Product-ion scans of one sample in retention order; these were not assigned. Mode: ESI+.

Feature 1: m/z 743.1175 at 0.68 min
m/z,intensidad
103.056,33
105.075,58
122.101,326
289.944,32
330.030,39
347.073,30
413.972,36
497.009,35
540.005,62
541.027,33
558.016,44
602.010,37
622.027,999
623.031,196
624.036,87
644.032,41
644.947,39
725.254,47

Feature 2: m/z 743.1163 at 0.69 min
m/z,intensidad
105.075,89
122.101,356
123.104,47
206.970,44
246.140,35
289.945,44
309.942,39
329.961,63
393.972,56
475.991,85
482.081,35
540.002,93
622.031,999
622.968,46
623.028,176
624.036,74
644.009,56
675.056,39

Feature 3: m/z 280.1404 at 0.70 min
m/z,intensidad
81.074,114
84.049,100
116.073,413
117.077,97
119.089,57
127.041,62
130.055,59
136.079,999
147.051,95
150.061,275
151.069,83
163.080,55
177.008,123
226.001,81
256.896,74
263.964,71
278.183,69
280.139,145

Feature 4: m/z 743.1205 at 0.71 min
m/z,intensidad
105.076,64
122.100,560
331.953,26
334.217,22
373.967,24
393.974,23
431.073,21
433.003,21
475.998,36
540.004,42
622.027,999
623.029,147
624.029,29

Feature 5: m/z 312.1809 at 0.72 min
m/z,intensidad
116.078,325
117.909,213
126.059,420
149.064,207
153.013,260
169.138,177
181.916,189
195.117,207
197.130,603
201.009,207
213.125,999
215.147,432
244.933,201
271.037,189
273.806,195
281.051,171
294.016,195
296.226,201

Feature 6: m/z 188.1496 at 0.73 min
m/z,intensidad
81.076,53
86.063,56
86.100,237
87.105,81
110.015,91
110.065,98
125.990,43
128.111,813
129.114,63
131.114,73
133.068,45
145.136,999
146.140,268
157.046,83
163.942,124
165.046,50
188.147,131

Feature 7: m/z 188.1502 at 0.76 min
m/z,intensidad
86.101,271
103.128,41
105.007,41
105.940,47
116.932,36
128.111,532
128.144,37
128.954,91
129.116,63
145.139,999
146.140,188
153.115,52
159.970,39
163.941,113
169.134,71
172.098,39
182.113,57
188.148,252

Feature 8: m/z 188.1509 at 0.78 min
m/z,intensidad
86.101,269
107.956,27
128.110,833
128.169,29
129.116,29
132.931,32
141.962,29
142.025,31
145.073,29
145.137,999
146.139,237
159.008,39
159.968,48
169.140,81
170.069,35
179.014,50
181.952,52
188.151,216

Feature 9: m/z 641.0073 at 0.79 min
m/z,intensidad
151.190,232
162.059,267
226.012,302
309.685,232
310.935,244
360.949,314
381.085,453
412.024,232
441.081,232
458.039,256
462.530,279
470.024,337
493.134,256
541.567,314
582.018,488
602.018,999
622.035,465
641.013,314

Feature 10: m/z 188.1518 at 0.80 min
m/z,intensidad
86.102,511
99.037,71
114.976,46
127.125,89
128.050,38
128.111,464
129.113,130
134.015,33
139.000,34
145.136,999
145.931,31
146.139,163
147.145,44
163.944,52
165.987,41
169.087,30
169.141,98
188.149,53

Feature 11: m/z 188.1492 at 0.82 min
m/z,intensidad
86.102,421
87.106,92
90.959,35
114.973,45
119.975,44
127.126,39
128.111,449
129.114,62
145.137,999
146.127,34
146.145,37
148.005,27
163.939,85
170.059,37
181.953,49
188.149,79

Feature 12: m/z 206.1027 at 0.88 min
m/z,intensidad
115.058,27
118.069,125
119.070,23
130.066,20
132.085,68
142.070,45
143.077,42
144.082,94
146.064,391
147.065,38
159.095,102
170.063,46
188.073,999
189.077,129

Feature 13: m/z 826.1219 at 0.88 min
m/z,intensidad
188.073,285
205.098,460
312.928,35
332.946,87
358.392,37
413.967,55
414.972,42
459.081,49
475.993,100
520.182,37
540.018,82
541.010,42
549.997,39
622.032,999
623.032,122
643.998,67
664.000,38
747.026,41

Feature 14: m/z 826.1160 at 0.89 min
m/z,intensidad
159.098,32
188.074,365
189.079,67
205.054,31
205.098,194
206.102,61
269.940,31
389.741,29
393.966,41
455.983,39
477.992,33
539.998,44
540.022,46
558.012,48
621.654,31
622.031,999
623.036,171
823.351,36

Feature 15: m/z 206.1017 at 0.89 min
m/z,intensidad
118.069,80
132.084,52
143.074,32
144.083,70
146.063,323
147.067,55
159.095,72
170.062,46
188.073,999
189.076,113

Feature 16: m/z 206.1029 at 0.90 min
m/z,intensidad
118.069,100
132.085,50
142.068,34
143.076,43
144.084,108
146.063,439
147.068,28
159.094,77
170.062,58
188.073,999
189.076,110

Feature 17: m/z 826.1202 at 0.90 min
m/z,intensidad
125.997,26
146.061,21
188.074,219
189.076,24
205.100,291
206.101,48
246.921,20
393.975,23
470.493,20
540.006,75
542.011,25
621.921,27
622.029,999
623.034,181
624.022,37
643.995,23
738.176,23

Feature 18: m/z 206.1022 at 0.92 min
m/z,intensidad
118.069,79
130.068,21
132.085,38
143.077,41
144.083,84
146.063,305
147.066,27
159.094,82
188.073,999
189.076,157

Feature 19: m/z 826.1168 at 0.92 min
m/z,intensidad
143.079,21
144.085,21
188.073,225
189.076,28
205.100,214
373.959,32
393.970,32
413.977,22
475.989,30
477.989,47
540.011,66
558.018,21
622.029,999
623.033,127
624.022,26
644.014,43

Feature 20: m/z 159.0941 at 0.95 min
m/z,intensidad
90.953,78
106.995,229
112.991,69
114.978,206
119.054,52
124.031,85
124.998,111
129.036,98
130.067,199
132.086,444
143.075,124
146.978,85
153.954,85
159.095,999

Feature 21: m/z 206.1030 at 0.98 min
m/z,intensidad
118.069,59
132.084,43
142.069,22
143.077,26
144.084,76
146.063,278
147.067,29
159.095,54
170.063,25
188.073,999
189.076,134

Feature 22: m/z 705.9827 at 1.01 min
m/z,intensidad
214.954,96
247.937,71
389.215,85
399.977,85
402.081,82
428.003,77
437.984,88
468.964,68
500.508,82
512.733,112
534.692,85
547.979,68
602.019,93
624.495,101
629.106,85
644.015,999
645.028,172
705.976,192

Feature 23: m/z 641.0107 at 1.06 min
m/z,intensidad
122.997,450
152.054,492
248.865,422
250.894,366
310.986,338
338.111,436
360.879,464
361.886,338
371.195,352
375.051,380
419.074,450
455.991,352
471.211,338
509.081,436
564.592,338
600.946,464
602.016,900
641.007,999

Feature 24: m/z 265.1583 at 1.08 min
m/z,intensidad
83.055,191
90.116,144
95.063,150
117.039,370
118.927,144
120.983,150
135.125,156
137.063,687
145.032,248
173.036,185
177.056,999
178.064,208
192.926,191
194.088,162
202.883,150
246.045,191
250.143,208
258.122,185

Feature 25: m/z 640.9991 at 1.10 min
m/z,intensidad
185.946,188
232.997,210
244.911,174
246.920,282
249.073,188
274.019,253
275.968,181
405.050,195
416.467,217
496.004,181
507.824,174
530.477,210
554.225,203
600.613,195
602.013,405
610.866,174
622.028,217
640.995,999

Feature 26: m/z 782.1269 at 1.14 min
m/z,intensidad
143.074,70
144.085,851
145.085,109
161.110,999
162.121,92
368.428,66
410.311,68
440.990,95
498.904,85
558.007,80
582.591,70
588.917,70
596.763,73
622.031,238
623.020,105
642.061,68
713.915,85
754.037,70

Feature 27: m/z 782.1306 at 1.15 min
m/z,intensidad
144.055,57
144.084,999
145.083,67
157.052,79
161.110,949
162.116,42
339.415,48
442.373,54
447.485,62
448.925,53
456.956,42
539.362,48
539.994,44
556.482,51
566.358,68
622.031,272
623.031,64
690.586,59

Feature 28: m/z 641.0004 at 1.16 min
m/z,intensidad
147.956,261
264.933,456
292.045,326
311.949,271
375.903,380
445.869,304
467.949,282
472.867,369
497.967,293
498.253,358
561.969,271
582.028,608
597.957,271
602.025,901
602.965,391
622.026,380
638.312,337
641.001,999

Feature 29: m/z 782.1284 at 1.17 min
m/z,intensidad
144.085,895
145.087,52
161.110,999
162.110,85
274.933,27
325.856,27
415.982,27
539.999,27
597.440,29
605.039,25
621.958,37
622.030,149
624.041,25
626.573,25
688.397,28
691.551,28
717.406,37
778.008,26

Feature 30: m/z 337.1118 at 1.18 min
m/z,intensidad
86.961,55
88.044,45
127.040,39
130.065,43
130.081,77
153.034,51
189.002,35
203.026,51
203.052,43
219.109,47
233.104,37
239.241,45
286.083,45
289.101,63
313.214,140
314.945,43
331.216,41
337.107,999

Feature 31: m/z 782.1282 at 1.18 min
m/z,intensidad
144.083,861
145.045,21
145.085,34
161.110,999
162.113,130
415.939,21
422.103,23
539.068,23
591.437,22
602.015,21
602.079,27
622.028,315
634.743,28
644.022,23
720.031,28

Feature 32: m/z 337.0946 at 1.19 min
m/z,intensidad
99.993,400
130.069,999
148.078,460
169.121,460
182.087,479
194.020,559
201.041,479
232.931,440
233.041,500
242.902,500
269.156,400
269.909,520
271.135,659
281.088,759
311.961,659
316.903,420
321.018,420
328.982,479

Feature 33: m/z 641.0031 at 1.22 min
m/z,intensidad
86.064,171
95.091,157
135.008,198
168.972,164
178.897,205
186.921,198
334.956,198
371.083,178
401.102,171
459.905,342
472.928,212
533.226,171
538.964,178
542.006,164
601.888,178
602.015,999
622.032,322
641.002,869

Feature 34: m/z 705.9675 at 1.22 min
m/z,intensidad
85.087,107
329.956,67
353.255,67
400.043,104
424.919,77
426.065,72
456.005,83
471.385,75
472.416,85
565.720,80
582.005,115
602.033,123
626.800,72
643.958,118
644.014,999
645.009,211
646.020,139
652.013,104

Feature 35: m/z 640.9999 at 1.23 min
m/z,intensidad
168.005,224
225.043,290
267.937,261
332.963,215
373.751,233
382.776,290
423.903,196
437.488,205
518.003,299
523.067,215
524.057,420
542.212,215
560.104,280
562.117,290
563.993,318
598.430,261
602.017,719
641.007,999

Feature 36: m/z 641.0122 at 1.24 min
m/z,intensidad
83.030,500
244.915,379
245.941,448
287.941,396
310.959,517
368.951,448
394.116,413
400.329,534
414.184,534
431.164,379
439.877,396
460.013,672
515.060,396
538.988,568
540.011,999
553.550,706
602.018,982
629.944,448

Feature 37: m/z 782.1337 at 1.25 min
m/z,intensidad
144.084,999
145.086,89
161.110,589
162.110,35
622.032,176
623.027,39

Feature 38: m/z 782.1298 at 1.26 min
m/z,intensidad
144.084,999
145.087,100
161.110,767
162.110,62
384.893,20
540.002,24
558.009,25
622.033,231
623.046,30

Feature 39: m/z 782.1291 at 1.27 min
m/z,intensidad
144.084,999
145.086,95
161.110,797
162.116,161
517.881,21
540.008,29
622.028,312
623.029,33
734.342,20

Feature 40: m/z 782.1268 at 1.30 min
m/z,intensidad
144.084,999
145.086,145
161.110,771
162.114,181
243.937,28
415.977,25
540.000,25
542.006,20
621.513,21
622.031,199
623.026,93

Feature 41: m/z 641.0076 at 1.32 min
m/z,intensidad
244.926,247
270.977,279
312.998,258
368.671,419
455.306,290
455.907,311
503.481,258
536.896,301
544.040,258
601.860,365
601.966,290
602.013,526
602.052,601
614.690,290
615.188,269
623.020,301
624.118,279
641.011,999

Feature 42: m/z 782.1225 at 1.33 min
m/z,intensidad
103.883,28
117.078,28
144.084,999
144.173,26
145.087,63
157.936,26
161.110,782
162.115,96
229.929,26
290.925,26
349.962,32
351.958,26
539.997,27
553.011,24
622.033,159
623.001,25
623.039,44
685.860,23

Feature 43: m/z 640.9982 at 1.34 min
m/z,intensidad
115.041,157
206.976,115
282.100,131
311.945,293
332.339,183
455.980,131
466.361,131
479.851,157
505.919,199
520.637,173
529.033,131
539.958,162
542.014,136
551.915,136
582.036,204
602.021,330
613.472,167
641.003,999

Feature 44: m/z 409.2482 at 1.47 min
m/z,intensidad
98.061,78
126.058,193
195.119,104
196.119,63
215.142,261
234.930,73
253.031,94
312.191,237
313.191,128
326.097,81
337.206,73
339.198,63
360.256,68
382.786,78
385.083,94
389.141,68
396.882,73
409.244,999

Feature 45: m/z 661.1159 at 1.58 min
m/z,intensidad
163.065,135
238.044,115
252.028,152
273.020,144
282.027,893
300.041,100
359.042,181
453.007,118
453.062,999
453.112,95
454.061,221
471.040,92
471.071,253
509.018,98
597.989,103
599.077,92
622.020,135
622.051,100

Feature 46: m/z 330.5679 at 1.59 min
m/z,intensidad
131.005,81
149.062,286
159.061,98
162.058,999
190.049,196
208.061,167
210.049,124
230.892,87
231.041,95
238.041,208
245.036,84
254.034,199
264.018,384
282.033,306
283.033,182
300.032,251
301.784,104
310.021,92

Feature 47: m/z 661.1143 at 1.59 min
m/z,intensidad
174.035,138
208.062,211
210.046,110
238.043,282
264.019,181
282.033,736
300.041,98
333.002,95
359.022,107
440.507,95
453.061,999
454.058,95
459.536,95
470.978,104
471.030,205
471.075,340
472.072,116
475.989,110

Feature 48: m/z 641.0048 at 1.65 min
m/z,intensidad
143.962,182
290.928,212
341.165,166
377.002,204
386.275,250
409.905,189
414.033,197
416.942,174
429.503,189
448.019,272
484.211,182
506.957,212
551.759,250
559.221,265
591.981,227
602.032,605
603.031,272
641.000,999

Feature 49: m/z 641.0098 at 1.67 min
m/z,intensidad
145.050,243
291.939,227
316.991,218
351.978,319
407.049,243
407.916,327
423.819,210
458.048,210
489.453,319
529.292,201
536.769,260
540.009,235
565.534,210
582.017,201
597.961,210
602.029,999
612.775,235
641.013,722

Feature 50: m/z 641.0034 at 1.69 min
m/z,intensidad
188.015,233
232.917,215
309.941,233
316.188,250
348.707,258
353.971,250
389.420,491
417.967,233
459.904,207
524.805,301
577.218,267
581.569,224
582.019,215
586.392,284
602.023,999
637.969,233
637.995,233
641.002,939

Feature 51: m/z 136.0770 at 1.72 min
m/z,intensidad
88.027,94
105.036,61
112.008,65
125.005,74
133.031,126
136.079,999

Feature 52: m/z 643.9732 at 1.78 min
m/z,intensidad
125.961,435
133.052,305
231.926,259
266.989,294
294.953,282
330.063,259
373.079,282
394.822,259
473.422,540
473.682,317
480.979,376
487.427,341
496.516,423
533.578,376
545.049,270
545.225,294
602.019,999
640.994,505

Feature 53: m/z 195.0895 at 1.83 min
m/z,intensidad
114.969,52
135.046,288
136.025,56
136.936,79
138.079,128
147.006,111
148.134,154
163.055,85
164.013,95
172.121,85
186.144,108
195.093,999

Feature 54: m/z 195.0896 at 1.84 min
m/z,intensidad
85.035,58
85.967,50
92.069,71
97.979,52
135.048,241
136.047,50
138.066,110
150.970,47
167.160,55
171.075,84
177.992,55
183.108,78
184.057,102
189.031,58
191.882,44
192.019,47
195.090,999

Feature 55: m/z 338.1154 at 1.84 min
m/z,intensidad
119.091,749
130.070,642
133.008,517
140.111,446
158.979,357
167.109,374
171.040,392
174.053,464
177.063,392
188.979,410
189.125,374
215.068,553
217.110,357
245.145,410
274.033,446
308.166,464
331.218,482
338.113,999

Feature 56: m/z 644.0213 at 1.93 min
m/z,intensidad
232.970,196
252.106,190
254.924,196
288.177,208
292.944,172
335.148,178
411.994,178
439.977,202
481.590,159
485.584,190
532.083,184
540.028,282
562.014,190
582.030,227
601.953,172
635.683,184
641.001,999
641.524,392

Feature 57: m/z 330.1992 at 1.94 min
m/z,intensidad
86.102,720
126.101,170
149.050,212
151.106,188
152.109,170
156.079,999
159.009,182
167.118,224
183.148,660
191.086,176
202.858,218
209.082,230
211.148,497
225.128,224
262.101,212
274.165,285
315.113,279
330.196,272

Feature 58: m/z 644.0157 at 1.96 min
m/z,intensidad
229.039,28
247.091,25
337.117,28
350.215,22
351.104,28
371.912,29
387.660,23
496.999,25
525.548,29
531.086,30
567.203,27
582.030,25
602.023,69
603.018,25
641.005,135
641.509,83
642.004,36
644.011,999

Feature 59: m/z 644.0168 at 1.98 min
m/z,intensidad
196.003,71
276.913,61
293.163,67
331.218,61
352.951,69
377.020,80
379.133,80
401.192,65
412.004,65
412.956,76
499.821,69
513.025,69
518.000,71
541.681,87
601.969,104
602.030,190
640.997,171
644.009,999

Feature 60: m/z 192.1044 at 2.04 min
m/z,intensidad
88.974,77
111.124,61
124.994,54
135.048,112
137.032,37
139.985,68
146.956,82
150.095,88
151.099,42
152.080,100
167.977,98
168.994,49
174.911,56
192.106,999

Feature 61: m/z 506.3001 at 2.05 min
m/z,intensidad
137.061,81
140.072,71
145.033,81
177.060,74
195.119,140
197.111,97
201.075,84
213.128,71
239.107,71
258.103,117
264.124,76
299.252,71
312.193,186
322.103,76
409.254,132
475.508,74
481.527,81
506.296,999

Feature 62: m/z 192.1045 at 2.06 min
m/z,intensidad
119.006,24
127.008,31
134.064,25
135.049,102
139.987,24
144.985,18
149.084,27
149.951,19
150.091,77
153.030,23
163.032,23
163.096,18
167.952,22
167.979,23
168.040,35
169.975,30
175.097,30
192.104,999

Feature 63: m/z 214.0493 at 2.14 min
m/z,intensidad
84.964,45
125.970,34
125.990,137
133.121,47
143.997,107
144.986,51
147.057,36
162.007,75
172.976,39
181.126,64
183.002,36
192.013,39
195.023,45
195.105,54
195.920,64
202.884,54
214.046,999

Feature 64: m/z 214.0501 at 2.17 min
m/z,intensidad
81.073,96
84.963,118
105.041,64
125.987,96
143.998,175
144.020,57
152.079,102
155.975,73
156.043,83
162.014,204
181.135,112
187.041,105
188.980,54
193.047,112
194.141,89
214.051,999

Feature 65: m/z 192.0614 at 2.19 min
m/z,intensidad
86.101,32
88.045,40
110.074,32
118.070,25
128.055,129
132.050,70
133.036,28
133.104,37
146.037,38
146.061,999
147.068,134
159.034,29
161.055,37
167.979,66
172.914,39
174.055,119
175.060,101
182.011,34

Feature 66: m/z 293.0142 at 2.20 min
m/z,intensidad
123.046,150
132.896,91
136.077,65
139.043,159
144.994,94
145.083,82
165.057,71
166.083,73
209.164,79
236.908,68
258.104,71
259.959,73
266.089,73
270.044,85
285.696,82
291.077,82
291.143,88
293.018,999

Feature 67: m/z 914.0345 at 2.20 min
m/z,intensidad
162.060,105
186.087,99
204.087,114
214.053,96
273.050,114
293.014,999
294.023,383
295.015,174
363.160,99
461.552,105
531.943,93
544.073,102
616.173,123
642.968,102
644.013,200
646.721,117
660.048,120
805.945,150

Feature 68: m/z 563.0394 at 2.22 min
m/z,intensidad
86.067,24
195.914,22
271.035,77
293.014,999
294.016,124
294.952,23
295.008,144
302.992,22
311.028,125
326.986,23
336.094,23
345.000,43
378.052,27
383.080,24
425.025,32
437.158,32
466.211,24
477.185,23

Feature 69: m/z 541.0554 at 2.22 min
m/z,intensidad
86.100,41
92.045,56
108.046,43
109.049,39
124.028,40
145.065,39
156.016,485
259.119,40
271.032,999
271.121,43
272.041,169
273.031,135
274.037,103
289.942,44
344.997,62
407.688,39
443.207,62
512.524,39

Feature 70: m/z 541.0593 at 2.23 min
m/z,intensidad
156.014,518
157.017,83
186.079,77
245.110,37
271.001,41
271.034,999
272.036,108
272.969,37
273.025,72
274.025,60
282.069,45
328.183,41
390.168,46
409.670,45
416.244,49
447.961,46
512.017,43
515.074,57

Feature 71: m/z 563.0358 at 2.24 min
m/z,intensidad
156.011,29
180.082,34
211.042,31
216.059,29
271.026,38
293.018,999
294.021,162
295.016,122
295.162,33
360.058,36
371.095,38
407.137,29
414.123,33
439.193,33
444.206,31
477.260,29
515.490,37
516.821,38

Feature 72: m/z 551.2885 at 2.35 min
m/z,intensidad
100.079,86
129.144,251
183.077,84
192.027,91
267.071,155
279.005,81
279.062,86
283.061,155
307.064,91
311.093,99
313.184,119
354.086,79
359.219,86
366.131,84
435.188,114
451.871,89
486.965,84
551.286,999

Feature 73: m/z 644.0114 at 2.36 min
m/z,intensidad
213.126,94
242.081,65
269.937,92
312.197,73
363.802,77
378.134,77
480.938,68
530.235,102
551.794,70
561.142,82
602.021,198
603.040,68
617.692,73
630.955,82
633.796,77
641.003,208
641.491,82
644.012,999

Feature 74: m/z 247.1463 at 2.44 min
m/z,intensidad
84.085,145
100.079,119
112.115,180
119.051,315
120.057,248
121.033,120
129.142,416
146.039,232
147.048,166
155.101,100
155.121,684
165.071,85
209.103,131
210.103,288
229.205,526
237.091,117
239.136,188
247.148,999

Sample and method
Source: Homo sapiens
Instrument: impact
Clinical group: healthy
Material: feces
Extract: ethanol-water (9:1)
Method: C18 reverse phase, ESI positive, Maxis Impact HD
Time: day 6
Dataset: Malawi Legume Study
Accession: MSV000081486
